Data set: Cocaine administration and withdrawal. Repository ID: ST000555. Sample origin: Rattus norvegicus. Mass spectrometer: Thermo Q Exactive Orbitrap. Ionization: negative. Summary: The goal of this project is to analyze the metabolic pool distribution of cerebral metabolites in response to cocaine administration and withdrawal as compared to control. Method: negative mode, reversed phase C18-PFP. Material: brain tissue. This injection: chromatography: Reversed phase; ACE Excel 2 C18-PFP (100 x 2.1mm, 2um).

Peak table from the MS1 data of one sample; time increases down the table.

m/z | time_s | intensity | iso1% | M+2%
382.2 | 53 | 3.1e5 | 17 | 3
817.0 | 53 | 7.9e4 | 35 | 10
533.9 | 53 | 6.9e4 | 26 | 7
415.2 | 54 | 1.9e5 | 16 | 5
665.1 | 55 | 6.9e5 | 27 | 7
201.1 | 57 | 4.9e4 | 11 | -
283.1 | 57 | 1.1e5 | 13 | 3
305.0 | 58 | 9.7e4 | 13 | 3
589.0 | 58 | 3.8e4 | 22 | 5
366.1 | 58 | 4.8e4 | 19 | 4
181.0 | 60 | 1.1e5 | 7 | -
363.0 | 60 | 6.0e4 | 17 | 4
111.0 | 60 | 4.1e4 | - | -
827.1 | 62 | 1.1e6 | 30 | 10
151.0 | 62 | 5.3e5 | 8 | 6
978.9 | 62 | 1.3e5 | 34 | 19
755.1 | 62 | 1.3e5 | 29 | 6
377.2 | 62 | 5.5e4 | 11 | 2
397.1 | 62 | 4.3e4 | 17 | 13
397.2 | 62 | 3.8e4 | 19 | 15
405.1 | 62 | 3.8e4 | 20 | 14
148.1 | 63 | 1.4e5 | 8 | -
357.1 | 63 | 5.7e4 | 22 | 16
122.0 | 65 | 4.6e4 | 9 | -
346.0 | 68 | 8.0e4 | 14 | 2
989.1 | 71 | 1.1e6 | 38 | 14
135.0 | 71 | 5.6e4 | 7 | -
168.0 | 72 | 7.0e4 | 13 | -
242.0 | 76 | 9.8e4 | 14 | 3
236.1 | 80 | 9.8e4 | 11 | -
656.3 | 80 | 3.6e4 | 17 | -
130.0 | 80 | 5.0e5 | 8 | -
737.3 | 80 | 1.2e5 | 19 | -
818.4 | 81 | 3.1e5 | 27 | 6
278.1 | 81 | 2.8e5 | 13 | 5
557.1 | 81 | 1.7e5 | 22 | 8
899.4 | 82 | 3.3e5 | 47 | -
980.4 | 82 | 2.8e5 | 24 | -
318.1 | 82 | 1.1e5 | 14 | 7
841.4 | 82 | 6.5e4 | - | -
438.0 | 83 | 4.5e4 | - | -
243.0 | 83 | 1.3e6 | 11 | 2
133.1 | 83 | 7.8e5 | 9 | 2
486.9 | 83 | 6.2e5 | 18 | 4
111.0 | 83 | 3.9e5 | - | -
377.1 | 83 | 7.2e4 | 16 | -
289.0 | 83 | 4.3e4 | 15 | 9
386.3 | 84 | 4.1e4 | 27 | 7
130.1 | 84 | 7.4e5 | 7 | -
393.1 | 84 | 9.7e4 | 17 | 10
344.1 | 84 | 6.6e4 | 17 | -
374.0 | 84 | 6.1e4 | 14 | -
462.0 | 85 | 7.2e4 | 21 | 5
553.9 | 85 | 4.9e4 | 19 | -
310.1 | 85 | 5.2e4 | 16 | 9
218.1 | 85 | 1.3e6 | 11 | 2
437.0 | 85 | 3.2e5 | 19 | 4
374.2 | 86 | 3.7e4 | - | -
257.1 | 86 | 8.1e4 | 13 | 2
232.0 | 86 | 6.1e4 | 13 | 7
384.1 | 87 | 1.0e5 | 14 | -
247.1 | 88 | 9.7e4 | 11 | 8
443.2 | 89 | 2.7e5 | - | -
314.1 | 90 | 7.0e4 | 21 | -
405.1 | 91 | 3.4e5 | 19 | 4
673.1 | 92 | 1.7e5 | 27 | 6
267.1 | 92 | 3.1e6 | 12 | 1
535.0 | 92 | 4.7e5 | 26 | 5
275.1 | 92 | 1.2e5 | 17 | 6
802.9 | 93 | 3.2e5 | 36 | 9
697.0 | 93 | 6.4e4 | 36 | 8
429.2 | 94 | 1.1e5 | 22 | 3
283.1 | 94 | 1.5e5 | 15 | 3
380.2 | 94 | 1.5e5 | 19 | 4
170.1 | 95 | 1.2e5 | 13 | -
282.1 | 95 | 8.0e5 | - | -
412.1 | 95 | 9.1e4 | 21 | 10
847.9 | 95 | 8.6e4 | 33 | 15
565.1 | 95 | 8.1e4 | 31 | -
203.0 | 95 | 7.2e4 | 9 | 9
210.0 | 99 | 1.3e5 | 11 | 3
274.2 | 99 | 7.3e4 | 15 | -
157.1 | 99 | 4.5e4 | 17 | -
933.4 | 100 | 5.0e4 | 43 | 14
369.2 | 102 | 1.9e5 | 15 | 4
416.2 | 104 | 9.8e4 | 22 | 11
267.1 | 105 | 8.1e4 | 13 | 8
279.1 | 105 | 5.4e4 | 27 | -
208.1 | 105 | 3.8e4 | 14 | -
426.2 | 106 | 4.9e4 | 25 | -
585.0 | 107 | 6.1e5 | 23 | 6
292.1 | 107 | 5.4e5 | 14 | 2
369.2 | 107 | 1.4e5 | 21 | 5
207.1 | 107 | 5.4e4 | - | -
661.9 | 107 | 3.9e4 | 25 | -
584.3 | 107 | 5.0e4 | - | -
281.1 | 108 | 5.3e4 | 11 | -
395.1 | 108 | 4.9e4 | 20 | 10
233.0 | 109 | 4.0e5 | 9 | 6
243.1 | 109 | 5.5e4 | 15 | -
